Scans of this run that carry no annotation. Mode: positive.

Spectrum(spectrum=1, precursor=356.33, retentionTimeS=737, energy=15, mzs=[77.04, 101.05, 115.07, 143.10, 225.55, 235.19, 274.18, 298.47, 315.63, 316.95, 325.24, 327.33, 331.58, 348.37], intensities=[66, 57, 66, 47, 49, 85, 45, 55, 49, 50, 100, 70, 49, 57])

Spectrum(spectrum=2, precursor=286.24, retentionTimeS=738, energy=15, mzs=[107.09, 123.13, 145.12, 155.10, 159.87, 174.17, 189.53, 215.15, 226.15, 242.09, 242.25, 243.39, 253.04, 286.24], intensities=[35, 40, 45, 42, 48, 45, 41, 37, 36, 35, 44, 34, 32, 100])

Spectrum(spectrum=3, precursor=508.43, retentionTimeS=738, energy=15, mzs=[104.08, 135.04, 137.02, 151.04, 153.02, 163.93, 174.93, 187.04, 382.34, 400.36, 418.37, 488.93, 508.37, 508.43], intensities=[12, 13, 9, 6, 6, 7, 8, 6, 12, 5, 23, 5, 5, 100])

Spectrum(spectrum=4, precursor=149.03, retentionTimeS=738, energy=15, mzs=[65.04, 65.04, 93.04, 101.09, 115.01, 116.02, 121.14, 123.09, 127.07, 131.07, 132.40, 132.68, 133.03, 149.04], intensities=[57, 30, 93, 81, 51, 40, 79, 100, 31, 46, 34, 39, 34, 46])

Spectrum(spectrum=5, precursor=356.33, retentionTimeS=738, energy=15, mzs=[78.99, 113.05, 113.10, 115.07, 117.08, 117.57, 131.06, 142.10, 175.03, 184.12, 231.67, 319.29, 356.26, 356.29], intensities=[32, 40, 26, 100, 33, 29, 47, 57, 37, 37, 37, 27, 43, 32])

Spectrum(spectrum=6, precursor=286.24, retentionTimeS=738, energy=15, mzs=[75.03, 116.07, 131.10, 145.11, 159.09, 177.00, 181.96, 185.11, 195.09, 219.85, 253.04, 254.97, 256.23, 286.24], intensities=[50, 45, 53, 45, 44, 53, 40, 70, 55, 68, 46, 42, 70, 100])

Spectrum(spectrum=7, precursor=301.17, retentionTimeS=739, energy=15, mzs=[75.03, 82.96, 106.28, 140.89, 159.13, 176.07, 225.06, 242.25, 249.21, 285.42, 286.01, 286.24, 286.89, 287.25], intensities=[6, 5, 5, 7, 6, 6, 5, 14, 5, 5, 6, 100, 7, 15])

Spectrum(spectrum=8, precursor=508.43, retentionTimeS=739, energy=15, mzs=[119.01, 133.02, 135.04, 135.05, 173.06, 187.13, 382.34, 382.35, 407.34, 418.37, 419.37, 467.35, 495.43, 508.43], intensities=[20, 16, 22, 8, 17, 7, 6, 19, 7, 22, 22, 7, 7, 100])

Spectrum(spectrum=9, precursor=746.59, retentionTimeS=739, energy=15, mzs=[227.22, 228.22, 729.56, 746.59], intensities=[100, 15, 7, 37])

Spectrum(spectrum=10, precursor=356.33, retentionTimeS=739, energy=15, mzs=[95.09, 97.06, 97.11, 101.05, 105.42, 113.05, 115.07, 129.08, 138.69, 148.98, 164.17, 179.05, 300.09, 300.21], intensities=[47, 47, 51, 63, 40, 46, 100, 85, 70, 44, 43, 47, 65, 51])

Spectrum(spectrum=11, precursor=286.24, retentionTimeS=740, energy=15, mzs=[65.16, 75.03, 105.99, 134.12, 153.04, 182.12, 185.05, 224.12, 252.84, 253.13, 260.00, 264.05, 272.22, 280.17], intensities=[44, 46, 41, 29, 28, 31, 100, 28, 28, 30, 66, 41, 42, 67])

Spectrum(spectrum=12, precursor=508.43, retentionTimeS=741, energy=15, mzs=[119.00, 119.01, 135.04, 147.02, 151.03, 173.06, 193.17, 229.61, 243.20, 257.27, 400.36, 418.36, 494.34, 508.43], intensities=[37, 17, 25, 19, 20, 37, 12, 13, 12, 12, 12, 51, 13, 100])

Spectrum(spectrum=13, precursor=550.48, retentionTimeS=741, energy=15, mzs=[143.05, 145.11, 149.06, 177.09, 215.11, 344.33, 371.33, 371.34, 382.34, 400.36, 418.37, 419.37, 430.40, 550.48], intensities=[7, 8, 14, 7, 10, 9, 12, 8, 9, 12, 33, 31, 7, 100])

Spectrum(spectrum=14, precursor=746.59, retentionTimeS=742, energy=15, mzs=[227.22, 228.22, 729.56, 746.59], intensities=[100, 16, 11, 40])

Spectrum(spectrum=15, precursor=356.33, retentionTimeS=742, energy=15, mzs=[78.99, 91.06, 97.05, 99.03, 101.05, 113.07, 115.06, 142.10, 143.02, 241.43, 268.32, 281.25, 284.13, 356.33], intensities=[60, 34, 54, 55, 62, 43, 100, 51, 33, 69, 33, 34, 31, 48])

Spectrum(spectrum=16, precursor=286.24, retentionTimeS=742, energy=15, mzs=[135.04, 148.09, 155.87, 169.11, 176.87, 213.14, 217.91, 226.06, 238.06, 249.09, 252.11, 256.04, 259.23, 286.24], intensities=[39, 28, 51, 29, 44, 25, 27, 26, 42, 34, 37, 33, 29, 100])

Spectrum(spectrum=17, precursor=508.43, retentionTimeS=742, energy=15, mzs=[131.06, 135.04, 159.10, 173.06, 227.22, 250.99, 254.00, 255.00, 325.28, 382.35, 387.65, 418.37, 502.89, 508.42], intensities=[14, 16, 12, 15, 16, 12, 11, 11, 12, 11, 11, 30, 12, 100])

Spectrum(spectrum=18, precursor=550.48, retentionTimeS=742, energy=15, mzs=[133.10, 149.06, 163.03, 187.07, 215.11, 235.16, 344.33, 401.36, 418.36, 418.38, 419.37, 421.37, 550.48, 550.67], intensities=[8, 13, 12, 8, 6, 9, 7, 8, 23, 21, 17, 7, 100, 8])

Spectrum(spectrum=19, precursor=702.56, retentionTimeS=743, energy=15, mzs=[227.22, 228.22, 685.53, 702.56], intensities=[100, 14, 8, 37])

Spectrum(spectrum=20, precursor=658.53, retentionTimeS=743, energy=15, mzs=[227.22, 228.22, 641.50, 658.53], intensities=[100, 16, 7, 21])

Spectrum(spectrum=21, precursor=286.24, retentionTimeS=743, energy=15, mzs=[123.13, 135.06, 144.11, 159.11, 177.08, 190.13, 216.54, 217.90, 222.13, 230.21, 236.45, 263.59, 269.00, 271.22], intensities=[54, 37, 71, 37, 94, 54, 59, 100, 44, 44, 37, 44, 50, 47])

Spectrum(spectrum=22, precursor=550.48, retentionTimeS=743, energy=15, mzs=[104.08, 121.02, 149.06, 187.08, 215.11, 269.12, 382.34, 400.36, 418.37, 418.38, 419.37, 429.39, 532.46, 550.48], intensities=[6, 10, 11, 6, 17, 5, 11, 19, 25, 7, 6, 11, 7, 100])

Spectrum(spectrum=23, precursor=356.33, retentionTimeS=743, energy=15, mzs=[97.06, 101.05, 103.03, 107.06, 111.09, 200.12, 225.01, 225.18, 227.19, 237.05, 243.11, 268.02, 281.13, 297.91], intensities=[87, 46, 51, 49, 55, 62, 59, 55, 69, 70, 100, 54, 47, 64])

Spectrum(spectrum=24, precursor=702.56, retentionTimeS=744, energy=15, mzs=[227.22, 228.22, 685.53, 702.55], intensities=[100, 14, 6, 28])

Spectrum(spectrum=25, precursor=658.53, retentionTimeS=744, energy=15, mzs=[227.22, 228.22, 641.50, 658.53], intensities=[100, 14, 6, 24])

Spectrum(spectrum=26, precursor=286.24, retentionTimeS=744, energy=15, mzs=[97.07, 99.09, 107.09, 121.02, 132.09, 143.10, 146.11, 168.88, 185.14, 213.14, 242.09, 255.00, 280.90, 286.24], intensities=[52, 43, 50, 57, 45, 60, 90, 50, 44, 92, 43, 47, 62, 100])

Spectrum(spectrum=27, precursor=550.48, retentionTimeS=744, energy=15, mzs=[104.08, 147.04, 163.04, 177.09, 215.11, 227.22, 371.33, 371.34, 400.36, 418.37, 419.37, 419.37, 507.30, 550.48], intensities=[11, 6, 4, 9, 9, 10, 8, 4, 4, 29, 8, 5, 4, 100])

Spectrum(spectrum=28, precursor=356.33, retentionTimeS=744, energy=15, mzs=[97.05, 101.05, 101.05, 123.05, 128.98, 161.09, 180.05, 195.05, 211.13, 255.19, 263.22, 282.31, 297.28, 315.02], intensities=[69, 100, 36, 45, 46, 34, 41, 36, 37, 64, 33, 33, 46, 38])

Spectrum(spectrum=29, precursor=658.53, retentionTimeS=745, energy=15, mzs=[227.22, 228.22, 641.50, 658.53], intensities=[100, 14, 6, 16])

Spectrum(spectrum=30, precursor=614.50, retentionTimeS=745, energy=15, mzs=[227.22, 228.22, 597.47, 614.50], intensities=[100, 17, 7, 9])

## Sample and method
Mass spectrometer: Waters SYNAPT G2-S
